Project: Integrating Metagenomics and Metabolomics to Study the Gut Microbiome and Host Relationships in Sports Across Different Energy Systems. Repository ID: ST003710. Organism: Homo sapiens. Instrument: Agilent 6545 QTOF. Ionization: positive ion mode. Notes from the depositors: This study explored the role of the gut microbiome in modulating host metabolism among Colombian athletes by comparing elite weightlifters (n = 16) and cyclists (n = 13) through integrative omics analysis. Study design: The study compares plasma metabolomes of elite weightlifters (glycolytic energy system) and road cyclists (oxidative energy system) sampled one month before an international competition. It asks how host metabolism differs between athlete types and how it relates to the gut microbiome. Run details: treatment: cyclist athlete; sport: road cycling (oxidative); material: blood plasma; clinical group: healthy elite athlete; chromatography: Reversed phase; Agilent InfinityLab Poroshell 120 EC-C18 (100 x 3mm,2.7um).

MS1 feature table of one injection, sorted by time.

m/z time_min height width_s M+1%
1062.674 12.05 2.4e3 4 -
822.483 12.05 2.2e3 4 -
1050.163 12.05 2.0e3 4 -
593.278 12.05 1.9e3 4 -
1094.621 12.05 1.7e3 4 -
604.271 12.05 1.6e3 8 -
1041.676 12.05 1.5e3 5 -
314.030 12.05 1.3e3 4 -
541.329 12.07 5.5e3 5 63
125.000 12.07 5.3e3 6 -
258.110 12.07 4.0e3 5 -
1034.685 12.07 3.9e3 4 114
606.308 12.07 3.2e3 8 52
596.371 12.07 2.4e3 4 -
840.464 12.07 1.7e3 4 59
559.804 12.07 1.6e3 6 -
552.322 12.07 1.4e3 17 -
240.100 12.08 2.6e3 5 -
642.303 12.08 1.4e3 8 -
646.265 12.08 1.3e3 8 -
612.323 12.08 1.2e3 7 -
611.245 12.10 3.6e3 11 51
689.261 12.10 2.8e3 5 40
277.180 12.10 2.4e3 5 -
600.432 12.10 1.6e3 16 -
556.406 12.10 1.5e3 18 -
661.308 12.10 1.4e3 10 -
417.336 12.12 4.9e3 4 -
669.204 12.12 1.5e3 5 -
746.602 12.12 1.2e3 40 -
476.374 12.13 7.0e3 4 27
428.373 12.13 2.9e3 7 -
433.177 12.13 2.0e3 4 -
84.945 12.13 1.5e3 12 -
414.358 12.15 2.9e3 6 -
568.429 12.15 1.4e3 46 -
299.162 12.18 5.9e3 5 -
105.034 12.18 5.2e3 12 -
530.326 12.18 4.4e3 5 -
421.233 12.18 4.3e3 5 -
271.206 12.18 1.5e3 5 -
445.296 12.20 5.2e3 6 -
163.076 12.20 5.1e3 12 -
365.136 12.20 2.7e3 7 -
105.070 12.20 1.7e3 8 -
77.039 12.22 2.7e3 11 -
89.940 12.22 1.5e3 36 -
292.227 12.22 1.3e3 4 -
437.206 12.22 1.3e3 4 -
399.289 12.22 1.2e3 7 -
90.948 12.23 2.5e3 15 -
222.113 12.23 1.4e3 17 -
118.098 12.23 1.4e3 30 -
532.339 12.25 7.4e3 5 -
594.354 12.25 3.1e3 4 -
271.264 12.25 1.6e3 38 -
225.185 12.25 1.2e3 6 -
548.310 12.27 1.4e3 8 -
534.292 12.27 1.2e3 4 -
121.040 12.28 1.5e3 17 -
539.246 12.28 1.3e3 5 -
416.372 12.30 2.5e3 7 44
71.940 12.32 3.1e3 11 -
219.175 12.32 1.6e3 9 -
466.330 12.32 1.2e3 7 -
358.369 12.33 3.6e3 5 -
395.277 12.33 2.5e3 5 -
458.349 12.33 1.7e3 9 -
158.154 12.33 1.3e3 38 -
468.309 12.35 3.4e3 4 -
385.380 12.35 2.7e3 5 -
355.285 12.35 1.6e3 6 -
101.060 12.37 7.0e3 5 -
281.173 12.37 6.9e3 5 -
309.327 12.37 5.1e3 5 -
83.049 12.37 2.6e3 3 -
185.118 12.37 2.0e3 6 -
93.956 12.37 1.9e3 8 -
398.363 12.37 1.9e3 5 -
55.055 12.37 1.3e3 13 -
111.044 12.38 6.1e3 5 -
464.314 12.38 5.8e3 6 32
369.385 12.38 4.3e3 9 20
544.388 12.38 2.2e3 5 51
73.945 12.38 2.1e3 32 -
449.363 12.38 1.4e3 4 -
194.118 12.40 4.3e3 51 -
440.411 12.40 2.7e3 6 -
522.875 12.40 1.8e3 9 -
530.359 12.41 7.8e3 5 25
492.349 12.41 2.1e3 7 -
511.402 12.43 8.6e3 7 -
548.313 12.43 4.2e3 5 36
609.275 12.43 2.2e3 3 -
648.305 12.43 1.7e3 4 -
599.248 12.43 1.6e3 4 -
491.848 12.43 1.5e3 4 -
165.054 12.43 1.3e3 16 -
552.325 12.43 1.2e3 5 -
500.362 12.45 5.4e3 5 19
